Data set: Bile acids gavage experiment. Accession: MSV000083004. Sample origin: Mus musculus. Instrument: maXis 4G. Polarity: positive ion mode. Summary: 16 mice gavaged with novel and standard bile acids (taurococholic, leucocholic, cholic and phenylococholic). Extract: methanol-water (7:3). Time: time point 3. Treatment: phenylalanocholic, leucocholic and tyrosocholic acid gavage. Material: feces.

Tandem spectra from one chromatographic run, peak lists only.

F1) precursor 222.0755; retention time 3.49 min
m/e, norm. int. %
77.0456, 4
89.0430, 6
93.0752, 4
103.0571, 6
105.0628, 5
106.0699, 5
107.0265, 4
107.0503, 9
108.0551, 4
116.0516, 93
117.0382, 6
118.0705, 5
131.0478, 5
132.0554, 4
134.0621, 64
135.0642, 8
144.0455, 69
145.0513, 10
148.0449, 13
162.0549, 100
163.0579, 25
164.0640, 5
165.0164, 4
170.9648, 4
174.9787, 5
176.9799, 5
181.9898, 4
198.8711, 5

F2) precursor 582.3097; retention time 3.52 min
m/e, norm. int. %
120.0836, 40
146.0921, 42
198.0913, 50
201.1311, 44
215.1313, 40
216.0959, 73
219.1092, 36
219.1521, 43
238.0827, 34
252.1360, 46
253.1516, 35
263.1414, 66
264.1396, 53
300.1312, 39
318.1793, 42
333.1584, 35
335.1705, 72
352.2028, 33
361.1946, 34
389.1878, 100
402.1096, 31
434.2303, 57
434.2620, 40
458.2389, 32
462.2462, 34
561.2908, 51
580.2643, 36
582.3148, 47

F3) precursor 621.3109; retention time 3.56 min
m/e, norm. int. %
116.0752, 24
120.0830, 25
138.0582, 16
159.0931, 19
187.1442, 24
215.1374, 17
251.1408, 14
261.1234, 18
263.1388, 100
264.1465, 21
265.1518, 27
269.1490, 34
279.1441, 20
293.1468, 41
295.1602, 81
313.1734, 26
323.1590, 67
331.1863, 24
341.1689, 19
393.9646, 22
411.9794, 16
413.9730, 14
440.2184, 32
470.2312, 20
475.9948, 22
477.9872, 19
540.0046, 96
558.0153, 16

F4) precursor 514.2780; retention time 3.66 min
m/e, norm. int. %
110.0743, 15
120.0829, 100
130.0893, 18
136.0788, 12
147.0831, 11
147.1160, 26
173.0976, 21
173.1280, 10
177.0534, 10
185.1664, 11
206.1150, 23
213.1210, 13
215.1065, 10
219.1102, 10
229.1147, 14
229.1539, 18
244.0925, 11
253.1573, 21
262.1124, 10
265.1266, 12
279.1219, 16
357.1471, 10
373.2738, 12
419.1711, 11
438.1460, 12
457.1711, 14
492.1768, 12
512.2678, 16

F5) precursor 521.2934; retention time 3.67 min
m/e, norm. int. %
100.0794, 19
101.0835, 7
116.0736, 27
118.0900, 99
120.0842, 22
136.0781, 5
145.1012, 6
206.1175, 99
207.1203, 9
211.1434, 16
213.1602, 6
215.1369, 6
220.1341, 19
221.1385, 9
229.1535, 13
231.1696, 100
232.1756, 13
233.1641, 7
235.1435, 6
239.1393, 9
259.1647, 34
260.1610, 6
261.1598, 6
263.1369, 35
277.1909, 14
406.2344, 6
425.2421, 29
426.2497, 14

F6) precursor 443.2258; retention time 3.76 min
m/e, norm. int. %
86.1009, 3
97.0815, 5
107.0533, 20
114.1065, 47
120.0842, 3
131.1315, 15
147.0460, 8
157.1102, 4
206.1169, 6
225.0908, 100
226.0927, 18
227.0966, 4
239.1064, 4
249.0939, 4
253.0864, 14
254.0865, 3
260.1279, 11
267.0990, 38
268.1036, 7
285.1096, 24
286.1163, 4
295.0992, 5
319.1732, 6
384.1782, 16
385.1856, 5
425.2075, 4
426.1986, 5
443.2257, 35

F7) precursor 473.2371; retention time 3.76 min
m/e, norm. int. %
86.1020, 14
97.0789, 9
107.0504, 13
114.1071, 35
116.0746, 16
120.0836, 53
130.0518, 14
131.1323, 21
142.1256, 12
152.0728, 12
172.1156, 39
173.1274, 12
177.0558, 9
183.1512, 15
187.1450, 36
215.1362, 20
217.1355, 51
223.0788, 13
229.1543, 100
230.1497, 11
255.0993, 43
256.1024, 9
263.1375, 17
297.1106, 40
298.1042, 12
315.1216, 43
325.1068, 9
473.2404, 18

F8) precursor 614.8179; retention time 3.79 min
m/e, norm. int. %
123.0444, 10
147.0769, 18
162.0584, 9
177.0538, 11
187.1149, 8
189.0863, 13
199.0656, 8
200.1021, 20
213.1167, 8
215.1408, 17
227.1061, 9
229.1140, 10
229.1512, 10
235.1203, 8
244.0950, 8
244.1284, 100
261.1654, 18
299.1231, 9
305.1791, 9
313.0696, 8
354.1678, 8
371.1564, 9
371.2091, 8
379.0593, 8
442.1705, 8
573.2056, 10
612.3167, 12
613.2825, 9

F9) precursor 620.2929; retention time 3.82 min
m/e, norm. int. %
116.0714, 12
159.0932, 11
180.0962, 13
189.1024, 11
218.0973, 13
229.1537, 19
244.1253, 42
245.1109, 16
245.1306, 16
261.1622, 21
263.1366, 100
264.1405, 15
294.2173, 12
297.1417, 13
313.1777, 16
323.1609, 12
331.1818, 32
341.1562, 17
356.1470, 14
359.1810, 39
391.1961, 13
440.2094, 13
472.2361, 16
507.2437, 11
540.0068, 19
617.3654, 26
618.2373, 18
620.2866, 16

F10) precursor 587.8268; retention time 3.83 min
m/e, norm. int. %
147.1150, 12
177.0541, 4
180.1031, 5
187.1447, 100
188.1464, 17
215.1409, 26
216.1402, 3
229.0980, 4
242.1840, 3
245.1307, 5
246.1945, 3
263.1385, 12
264.1342, 3
302.1557, 3
311.1595, 3
329.1819, 4
342.1849, 3
344.1207, 6
359.1522, 3
427.1941, 3
452.2299, 4
457.1657, 3
469.2375, 8
470.2513, 3
523.2150, 3
584.3108, 5
585.2994, 7
586.2045, 3

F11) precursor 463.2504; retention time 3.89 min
m/e, norm. int. %
104.0543, 22
120.0832, 100
121.0854, 29
137.1231, 19
138.0310, 18
149.0240, 22
175.0853, 25
176.1151, 20
209.1286, 21
211.1447, 25
216.0714, 21
217.1296, 31
219.0578, 25
225.1043, 22
237.1672, 19
245.1267, 30
254.0751, 31
263.0715, 23
263.1589, 18
267.0653, 18
279.1621, 23
284.0904, 23
285.0163, 23
295.0853, 19
332.1620, 22
345.1579, 19
379.1409, 18
389.1659, 18

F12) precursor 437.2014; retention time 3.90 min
m/e, norm. int. %
84.0854, 6
87.1029, 5
100.0304, 4
103.0586, 7
116.0683, 6
120.0842, 18
130.0699, 11
132.0809, 4
137.0610, 5
137.0808, 5
147.0457, 9
166.0978, 5
178.1363, 4
180.0996, 6
187.1481, 4
204.1051, 4
207.1103, 4
217.1245, 7
220.1384, 4
263.1346, 4
277.0512, 5
293.0966, 4
293.1920, 5
307.1311, 5
308.2180, 8
325.1228, 5
342.0829, 4
437.2022, 100

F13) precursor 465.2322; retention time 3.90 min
m/e, norm. int. %
107.0542, 3
110.1018, 3
120.0845, 10
130.0855, 4
159.0928, 3
175.1266, 3
183.1509, 3
192.0673, 3
197.0844, 3
205.0926, 3
208.0556, 2
213.1206, 3
215.1431, 3
217.0995, 2
217.1290, 4
228.1042, 3
234.1111, 4
244.0906, 7
245.1290, 3
254.0742, 3
255.0514, 3
284.0590, 3
312.1303, 2
313.2080, 2
365.1235, 3
389.1700, 2
397.1715, 3
465.2346, 100

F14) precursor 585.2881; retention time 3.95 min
m/e, norm. int. %
108.0475, 3
110.0739, 4
116.0722, 6
120.0834, 10
122.0639, 8
126.0551, 5
136.0786, 5
138.0590, 23
166.0515, 100
167.0539, 12
180.1019, 3
181.0944, 3
182.0883, 4
199.1776, 3
215.1351, 3
226.1292, 3
233.1609, 4
251.1367, 6
256.0902, 4
277.1544, 5
279.1325, 3
295.1653, 26
296.1677, 6
322.1764, 3
323.1530, 6
541.2795, 3
542.2616, 4
585.2894, 19

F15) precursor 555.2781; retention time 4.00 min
m/e, norm. int. %
110.0713, 6
126.0584, 6
136.0412, 100
137.0466, 8
147.1191, 8
148.0060, 4
151.0855, 5
173.1320, 5
180.1007, 5
187.1087, 7
204.0837, 6
213.0847, 6
215.0612, 4
215.1395, 13
217.0868, 5
221.1322, 11
222.1208, 5
229.1552, 5
265.1489, 27
267.1657, 5
278.1129, 5
280.0915, 5
293.1489, 6
299.1898, 5
328.1157, 5
359.1926, 7
511.2452, 7
555.2762, 13

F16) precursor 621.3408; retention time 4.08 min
m/e, norm. int. %
86.1003, 19
116.0750, 52
120.0843, 60
218.1003, 58
229.1552, 56
234.1115, 62
252.1210, 28
261.1581, 15
263.1393, 55
264.1377, 16
299.1741, 16
311.1746, 100
312.1742, 34
329.1802, 38
331.1832, 42
331.9572, 18
339.1702, 63
340.1667, 23
357.1764, 28
359.1833, 27
365.2059, 33
375.1860, 35
413.9738, 18
452.2472, 21
455.9834, 24
477.9842, 41
540.0065, 77
558.0143, 28

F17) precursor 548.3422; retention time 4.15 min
m/e, norm. int. %
110.0747, 8
116.0739, 15
120.0842, 16
130.0627, 9
136.0765, 7
160.1092, 9
161.0307, 7
162.0943, 7
178.0874, 54
178.1224, 100
179.1264, 11
185.1298, 22
206.1165, 7
211.1408, 7
213.1590, 8
235.1182, 8
239.1420, 6
241.1422, 6
256.1700, 6
259.1742, 7
291.1668, 22
291.2024, 35
292.2119, 6
306.0945, 7
319.2044, 17
320.1698, 6
380.1623, 6
432.2793, 7

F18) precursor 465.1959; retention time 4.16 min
m/e, norm. int. %
107.0540, 6
110.0770, 26
120.0812, 9
133.0123, 5
133.0337, 9
141.1076, 5
149.1032, 5
150.0563, 9
156.0788, 36
159.0869, 5
177.0552, 7
187.1414, 7
188.1477, 5
194.0880, 7
197.1273, 7
242.0825, 6
262.0911, 8
266.1653, 5
271.0712, 6
291.0746, 7
309.0841, 8
328.1474, 5
347.1251, 7
388.2251, 5
429.2849, 5
450.1839, 8
463.2869, 5
465.1970, 100

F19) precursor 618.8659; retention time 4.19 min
m/e, norm. int. %
116.0726, 9
120.0817, 19
203.1043, 10
215.1387, 100
216.1042, 7
216.1398, 15
217.0838, 8
219.1034, 7
233.1705, 10
242.1443, 7
244.1290, 34
251.1477, 8
261.1268, 8
263.1368, 29
293.1518, 7
328.2215, 10
331.1766, 7
339.1682, 14
359.1653, 9
370.2086, 11
373.1296, 8
392.2137, 29
394.1707, 7
452.2589, 9
481.2523, 7
506.2423, 10
616.2622, 7
617.3168, 10

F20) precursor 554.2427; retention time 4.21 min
m/e, norm. int. %
120.0582, 4
120.0848, 6
136.0785, 3
137.0699, 3
148.0096, 2
156.0786, 2
169.1332, 3
175.1220, 3
182.0799, 4
199.1794, 6
203.0683, 2
211.1426, 4
212.0999, 2
227.1793, 2
233.1648, 16
234.1633, 3
261.1606, 7
295.1433, 2
295.1696, 3
369.1370, 2
500.2116, 5
518.2233, 12
519.2212, 3
520.2277, 3
536.2347, 34
537.2355, 11
538.2374, 3
554.2454, 100

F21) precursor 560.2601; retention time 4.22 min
m/e, norm. int. %
116.0735, 11
120.0813, 9
126.0270, 4
136.0781, 4
159.1117, 5
185.0941, 8
187.1425, 18
192.1019, 25
193.1012, 4
215.1405, 6
227.1770, 5
229.1633, 4
230.0640, 4
233.1684, 5
234.1634, 6
242.0152, 4
251.1096, 4
263.1324, 7
264.1417, 5
271.1641, 7
305.1836, 9
306.1848, 5
333.1767, 6
337.2536, 4
364.1582, 4
477.2640, 4
558.2488, 11
560.2593, 100

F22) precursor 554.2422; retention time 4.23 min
m/e, norm. int. %
86.1014, 7
116.0714, 2
120.0839, 9
177.0568, 2
182.0810, 6
183.0878, 2
183.1507, 3
187.1477, 3
211.1464, 4
215.1368, 3
225.0999, 2
229.1549, 3
233.1630, 15
234.1690, 2
249.1555, 2
261.1582, 10
262.1624, 4
263.1384, 3
295.1632, 6
296.1603, 2
496.2171, 2
500.2097, 4
518.2200, 12
519.2245, 6
536.2339, 31
537.2366, 10
538.2390, 4
554.2432, 100

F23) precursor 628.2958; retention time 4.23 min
m/e, norm. int. %
86.1015, 1
108.0513, 1
120.0821, 1
156.1196, 1
171.1150, 1
173.1313, 2
180.1006, 2
183.1478, 1
267.1926, 1
277.2024, 1
278.0949, 1
280.9858, 1
301.1189, 1
329.1252, 1
344.1475, 1
360.1534, 1
365.1804, 1
369.1080, 1
402.7156, 1
485.0892, 1
526.7182, 1
536.1757, 1
538.2879, 1
554.2465, 1
560.2615, 3
561.2595, 2
626.2815, 2
628.2966, 100

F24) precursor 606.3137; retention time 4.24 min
m/e, norm. int. %
120.0835, 6
159.0964, 3
166.0858, 4
191.0696, 3
204.0948, 4
206.0746, 3
206.1178, 100
207.1193, 21
222.1084, 8
236.1283, 10
263.1378, 4
277.1911, 77
278.1928, 13
293.1872, 12
327.1407, 3
360.1591, 3
425.2388, 6
440.2526, 61
441.2439, 17
442.2629, 9
458.2597, 37
459.2636, 15
460.2596, 4
519.2042, 3
554.2502, 5
554.7504, 4
603.2922, 3
606.3187, 11

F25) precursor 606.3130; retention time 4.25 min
m/e, norm. int. %
147.0446, 8
164.1131, 8
204.0770, 8
206.1189, 100
207.1184, 27
217.1267, 9
222.1120, 8
223.1429, 8
229.1500, 8
234.1114, 9
236.1305, 13
251.1326, 9
263.1389, 25
277.1921, 70
278.1845, 17
279.1653, 9
299.1412, 11
313.1791, 9
347.2053, 9
349.1493, 8
355.1192, 8
357.0935, 8
424.2536, 8
440.2512, 34
441.2434, 11
458.2695, 36
459.2551, 8
565.2563, 8

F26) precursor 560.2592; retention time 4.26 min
m/e, norm. int. %
86.0912, 9
116.0762, 24
129.1052, 9
140.0735, 9
159.0804, 9
160.1010, 10
184.0717, 9
187.1527, 11
192.1023, 18
192.1417, 19
200.1395, 15
221.1265, 11
228.1337, 11
231.0685, 11
253.1252, 9
253.1520, 10
258.1190, 10
259.1096, 10
263.1324, 23
264.1407, 10
271.1622, 19
296.1645, 9
299.1595, 12
305.1794, 12
554.2541, 14
557.2609, 10
558.2378, 12
560.2592, 100

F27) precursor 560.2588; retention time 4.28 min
m/e, norm. int. %
86.1001, 6
116.0733, 6
120.0876, 5
130.0698, 4
146.0605, 6
147.1267, 4
158.0831, 7
191.1279, 7
192.1023, 15
192.1320, 5
215.1338, 5
221.0881, 4
245.1267, 5
248.0820, 4
255.2098, 5
263.1432, 8
271.1592, 12
293.2108, 5
299.1522, 7
323.1256, 4
333.0651, 4
385.1930, 4
401.2176, 5
445.2089, 6
522.2192, 5
524.2411, 5
558.2446, 4
560.2574, 100

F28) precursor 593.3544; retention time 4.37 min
m/e, norm. int. %
116.0757, 8
120.0871, 8
173.0947, 5
187.1477, 14
197.1265, 6
215.1405, 13
227.1161, 6
229.1482, 5
230.1626, 5
263.1343, 8
311.1507, 5
343.1635, 9
344.1691, 33
345.1818, 13
357.2341, 5
385.2484, 6
466.2256, 12
467.2402, 22
468.2431, 21
469.2522, 6
481.2861, 7
552.2281, 10
554.2427, 56
555.2510, 16
570.2407, 8
571.2360, 5
572.2601, 18
591.3187, 100

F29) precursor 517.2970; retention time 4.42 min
m/e, norm. int. %
105.0742, 10
126.0255, 46
126.1311, 17
133.1018, 11
147.1206, 13
161.1357, 12
169.1372, 23
177.0534, 19
183.1516, 34
187.1574, 10
197.1324, 18
199.1478, 15
201.1657, 11
208.0654, 12
211.1410, 12
215.1394, 14
227.1733, 100
228.1828, 10
229.1654, 10
239.1152, 10
256.1825, 10
262.1278, 10
263.1384, 18
268.9344, 10
337.2492, 24
408.2122, 11
462.2585, 13
515.2810, 22

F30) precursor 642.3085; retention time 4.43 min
m/e, norm. int. %
120.0833, 12
133.0883, 7
147.0342, 6
187.1065, 8
187.1441, 6
206.1152, 6
215.1432, 12
242.1451, 9
251.1285, 8
263.1408, 10
289.1129, 8
299.1763, 6
378.1362, 8
393.0150, 7
406.1273, 8
413.2318, 9
477.2057, 15
478.1966, 6
494.2266, 7
536.2269, 9
542.8332, 8
552.2424, 7
554.2278, 6
570.2365, 7
572.2668, 6
597.2811, 7
625.2505, 9
642.3168, 100

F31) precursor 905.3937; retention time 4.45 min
m/e, norm. int. %
147.1156, 2
169.1375, 1
187.0760, 1
196.0625, 1
229.1570, 1
231.1059, 1
236.0947, 1
242.1155, 1
244.1186, 2
249.1609, 1
251.1454, 1
261.1562, 2
263.1342, 1
264.1564, 1
321.0421, 1
326.1188, 1
347.1515, 1
374.2365, 2
417.1679, 1
511.2849, 1
511.3194, 1
531.2281, 1
531.2671, 1
551.1620, 1
787.8423, 1
902.9818, 1
903.3856, 2
905.3940, 100

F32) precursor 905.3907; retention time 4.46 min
m/e, norm. int. %
138.0630, 1
177.0563, 2
215.1520, 1
217.0948, 2
225.0747, 1
261.1619, 2
263.1381, 2
265.1467, 1
281.1337, 1
408.1323, 1
439.3409, 2
459.2590, 1
463.1850, 1
471.2231, 1
512.9724, 1
556.2454, 2
574.2401, 2
587.3933, 2
599.0530, 1
625.7879, 2
654.3360, 1
710.2203, 1
733.7941, 1
754.9919, 1
760.0402, 2
818.5452, 1
903.3810, 8
905.3939, 100

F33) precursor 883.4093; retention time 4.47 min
m/e, norm. int. %
130.0671, 8
229.1518, 9
263.1443, 9
267.1709, 10
315.1339, 8
323.0920, 44
353.0938, 14
422.1704, 8
437.1714, 7
439.1864, 25
440.1905, 9
448.2873, 6
493.2027, 11
552.2352, 15
553.2385, 8
554.2480, 24
555.2690, 6
572.2587, 8
589.2473, 14
590.2465, 7
590.2702, 9
617.2498, 100
618.2491, 45
619.2551, 6
620.2559, 6
803.7309, 7
805.1642, 7
883.4167, 16

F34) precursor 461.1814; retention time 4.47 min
m/e, norm. int. %
86.1012, 12
116.0727, 25
120.0832, 100
121.0884, 10
130.0723, 5
133.1006, 7
137.0602, 8
148.0029, 6
170.1189, 37
177.0592, 6
182.0518, 7
198.1124, 27
199.1246, 9
211.1202, 5
228.0510, 6
229.0414, 6
249.1677, 6
263.1371, 32
320.1216, 5
329.1103, 7
329.1591, 5
369.0594, 22
387.0745, 33
388.0803, 19
404.0728, 6
459.2283, 8
459.2722, 6
461.1805, 9

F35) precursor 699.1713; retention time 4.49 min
m/e, norm. int. %
102.0599, 4
130.0675, 4
137.0597, 4
144.0821, 4
147.0384, 4
161.0632, 5
164.1107, 4
180.0844, 6
207.1165, 4
221.1288, 6
263.1367, 9
293.1480, 5
314.2023, 10
353.0966, 4
368.9967, 4
369.0605, 84
370.0645, 9
371.0697, 5
383.2235, 5
387.0706, 100
388.0750, 14
389.0817, 12
397.0555, 5
424.1400, 4
522.2345, 4
605.3096, 4
686.0927, 4
697.2823, 4

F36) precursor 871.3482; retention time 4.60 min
m/e, norm. int. %
120.0851, 5
136.0793, 11
163.0635, 5
167.0730, 5
177.0525, 8
183.0653, 5
191.0876, 5
193.1262, 5
223.1088, 7
228.1270, 6
235.1121, 6
279.1182, 5
293.1874, 5
293.2119, 5
295.2234, 7
317.0764, 5
355.1012, 5
375.1690, 6
554.2382, 13
597.6759, 6
627.0626, 5
689.6113, 5
762.7027, 6
775.2232, 5
813.7994, 5
867.5745, 6
869.3256, 7
871.3499, 100

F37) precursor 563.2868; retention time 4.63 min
m/e, norm. int. %
116.0729, 22
120.0848, 24
137.0661, 6
160.0816, 9
169.1357, 10
173.1273, 11
177.0544, 25
180.0944, 5
181.1337, 28
182.1341, 6
185.1279, 11
209.1293, 16
219.1447, 6
225.1580, 100
226.1625, 10
229.1317, 6
253.1531, 53
254.1534, 12
257.1337, 5
263.1355, 60
264.1484, 11
273.1627, 33
307.0932, 5
400.2185, 8
524.2433, 6
560.2567, 38
561.2635, 14
561.3400, 7

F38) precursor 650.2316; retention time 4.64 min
m/e, norm. int. %
94.0490, 5
116.0701, 5
130.0692, 5
145.1009, 5
155.0719, 5
177.0537, 10
201.0558, 12
213.0583, 5
233.1681, 4
234.1053, 5
244.1198, 6
264.1415, 5
278.1002, 6
303.0642, 8
312.2004, 4
335.0891, 14
352.0864, 7
358.1318, 4
367.1175, 21
368.1159, 4
369.0620, 5
398.2063, 4
554.2433, 100
555.2470, 33
556.1614, 4
556.2501, 9
557.2612, 8
572.2488, 15

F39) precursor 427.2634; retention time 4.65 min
m/e, norm. int. %
107.0520, 9
109.1056, 8
114.9751, 6
119.0533, 11
121.1036, 8
135.1155, 11
145.0309, 14
145.0697, 6
149.0550, 6
165.0921, 48
177.0521, 13
179.1057, 10
180.0887, 9
182.9981, 6
188.0806, 7
216.0569, 7
221.1357, 7
229.1486, 6
256.0431, 6
256.0756, 9
259.0135, 6
289.1494, 6
297.1346, 9
303.0919, 7
317.1205, 7
319.1073, 7
321.1805, 7
427.2648, 100

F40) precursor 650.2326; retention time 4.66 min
m/e, norm. int. %
136.0786, 7
167.0753, 7
170.0639, 5
177.0542, 9
191.1413, 5
197.1629, 5
201.0565, 7
238.1735, 6
259.1025, 5
259.1429, 4
293.0746, 4
305.0783, 5
335.0789, 6
355.1071, 5
362.2209, 4
367.1183, 14
368.1180, 5
399.1543, 4
399.1873, 5
446.1476, 7
520.2365, 4
529.1961, 4
554.1523, 5
554.2436, 100
555.2462, 36
556.2536, 9
559.1648, 4
572.2519, 25

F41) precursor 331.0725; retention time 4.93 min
m/e, norm. int. %
95.0889, 5
111.0553, 6
116.9912, 5
121.1046, 8
135.0825, 5
140.0568, 7
153.0739, 6
155.0678, 6
167.0742, 5
182.0611, 35
184.0720, 7
185.0340, 6
194.0613, 14
195.0620, 6
197.0768, 7
198.9316, 6
200.0540, 5
209.0359, 5
211.1408, 5
214.0585, 5
225.0852, 5
228.0473, 100
229.0474, 12
242.0640, 5
256.0257, 5
302.2092, 6
314.9630, 7
315.0494, 11

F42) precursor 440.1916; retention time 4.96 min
m/e, norm. int. %
114.0961, 3
117.0345, 11
120.0585, 3
137.0596, 5
145.0302, 47
146.0352, 6
147.0353, 7
149.0602, 14
149.1333, 4
175.0417, 6
177.0563, 100
178.0585, 21
179.0638, 4
257.1181, 3
261.1545, 3
291.1364, 4
293.0771, 4
308.0710, 8
320.2180, 4
325.1048, 5
326.1091, 6
348.1566, 3
351.0833, 12
374.1389, 3
422.1542, 5
431.2617, 5
438.1731, 3
438.2801, 4

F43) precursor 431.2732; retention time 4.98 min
m/e, norm. int. %
95.0884, 9
109.1052, 14
121.0922, 8
135.1164, 14
146.1073, 7
147.1174, 9
149.0920, 7
149.1342, 11
159.1170, 22
161.1308, 9
173.1358, 7
177.0587, 11
177.1286, 7
195.1366, 12
196.1303, 9
199.1456, 8
201.1628, 8
228.0531, 9
249.1769, 7
268.1247, 8
275.0566, 7
294.8970, 7
305.1523, 7
337.2526, 13
356.2617, 10
400.1965, 9
412.2042, 10
431.2746, 100

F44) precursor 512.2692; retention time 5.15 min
m/e, norm. int. %
145.0322, 7
147.0444, 7
149.0963, 6
154.0828, 6
173.1322, 6
199.1063, 5
202.1362, 7
221.1304, 8
256.1295, 9
257.1300, 7
259.1789, 20
283.1404, 9
284.1281, 6
302.1324, 48
355.2527, 9
356.2778, 6
369.2114, 32
370.2182, 12
397.2102, 11
415.2191, 64
416.2145, 15
427.1639, 6
447.2381, 18
448.2428, 7
449.2462, 6
465.2543, 6
509.2186, 6
512.2693, 100

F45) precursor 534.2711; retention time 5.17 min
m/e, norm. int. %
148.0064, 6
184.0801, 7
209.1186, 7
248.1065, 5
262.1378, 5
355.2595, 5
362.2276, 5
411.2221, 16
412.2258, 9
429.1929, 7
429.2268, 24
447.2412, 94
448.2444, 26
449.2372, 9
465.2469, 100
466.2539, 17
467.2566, 11
471.2685, 6
483.2643, 34
484.2087, 7
484.2605, 12
488.2643, 6
488.8571, 5
502.2226, 9
511.2498, 6
531.3190, 7
531.3616, 6
532.3245, 11

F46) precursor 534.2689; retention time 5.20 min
m/e, norm. int. %
102.0430, 9
116.0686, 8
126.0265, 13
169.0750, 9
178.0667, 15
184.0745, 8
211.1363, 8
219.0246, 8
222.1030, 7
236.1450, 14
245.1526, 8
260.1003, 8
385.1741, 7
406.4821, 8
429.2262, 25
431.2429, 11
447.2373, 74
448.2433, 21
465.2522, 100
466.2515, 28
483.2570, 31
484.2375, 7
492.3123, 7
511.2513, 13
520.2370, 8
531.3281, 49
532.2571, 8
532.3264, 44

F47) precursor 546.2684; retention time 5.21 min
m/e, norm. int. %
85.0321, 16
123.0468, 59
135.1049, 6
144.1026, 14
149.0624, 7
151.0765, 6
163.0788, 7
169.9876, 5
175.1464, 7
189.0569, 5
233.1497, 7
253.1904, 5
259.1863, 5
277.2203, 12
278.2170, 10
305.2094, 71
306.2128, 23
323.2230, 8
361.0794, 5
407.2336, 14
452.2915, 7
466.3145, 100
467.3170, 36
468.3345, 7
493.2105, 5
526.2482, 7
538.2650, 5
544.2655, 28

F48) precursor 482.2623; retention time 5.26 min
m/e, norm. int. %
86.1001, 11
110.1009, 4
119.0749, 12
120.0821, 12
125.0977, 4
126.0298, 6
130.0705, 4
132.0831, 8
158.0957, 30
160.0798, 8
163.1141, 5
169.1348, 6
176.1088, 100
177.0615, 5
177.1134, 8
188.1464, 29
189.1443, 5
205.1043, 5
208.0689, 5
222.1082, 4
243.1760, 5
245.1636, 19
246.1655, 4
279.1699, 5
289.1888, 27
290.1872, 12
335.1817, 5
424.1737, 4

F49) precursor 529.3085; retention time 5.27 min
m/e, norm. int. %
95.0902, 23
105.0737, 35
130.0522, 27
139.1177, 28
156.0829, 32
162.1154, 43
177.0541, 57
190.0518, 26
191.0343, 23
216.9772, 24
225.1109, 26
230.0122, 31
237.1567, 27
250.1770, 28
283.1713, 28
285.0738, 30
307.1886, 23
335.0921, 28
344.8927, 23
372.8548, 24
409.2882, 25
410.2660, 24
463.2332, 33
465.2369, 25
483.2647, 25
521.1610, 24
527.3021, 39
529.3021, 100

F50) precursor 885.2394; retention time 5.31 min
m/e, norm. int. %
117.0591, 7
151.0805, 7
167.0883, 9
169.0614, 6
177.0590, 24
185.1256, 10
213.1422, 7
229.1507, 6
246.0877, 7
268.2032, 7
303.1026, 8
343.0826, 6
389.2316, 6
460.2003, 6
488.2378, 6
494.2604, 6
517.2922, 6
521.7913, 6
579.1414, 10
621.3827, 6
627.7847, 6
631.1900, 8
666.3571, 13
668.6971, 6
690.1541, 7
766.2985, 6
782.2837, 7
885.2408, 100

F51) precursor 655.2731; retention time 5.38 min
m/e, norm. int. %
137.1354, 3
154.9899, 3
177.0556, 10
195.1043, 3
199.1523, 4
200.1190, 3
211.0945, 3
227.1374, 3
267.1558, 3
319.2356, 4
333.1505, 3
369.2318, 4
373.2800, 3
405.0733, 4
433.1037, 4
442.2726, 3
463.1819, 3
470.6578, 4
536.1642, 3
536.2232, 4
537.2595, 4
542.2540, 6
558.2441, 7
582.0861, 4
604.2139, 3
638.1569, 5
645.1892, 3
655.2764, 100
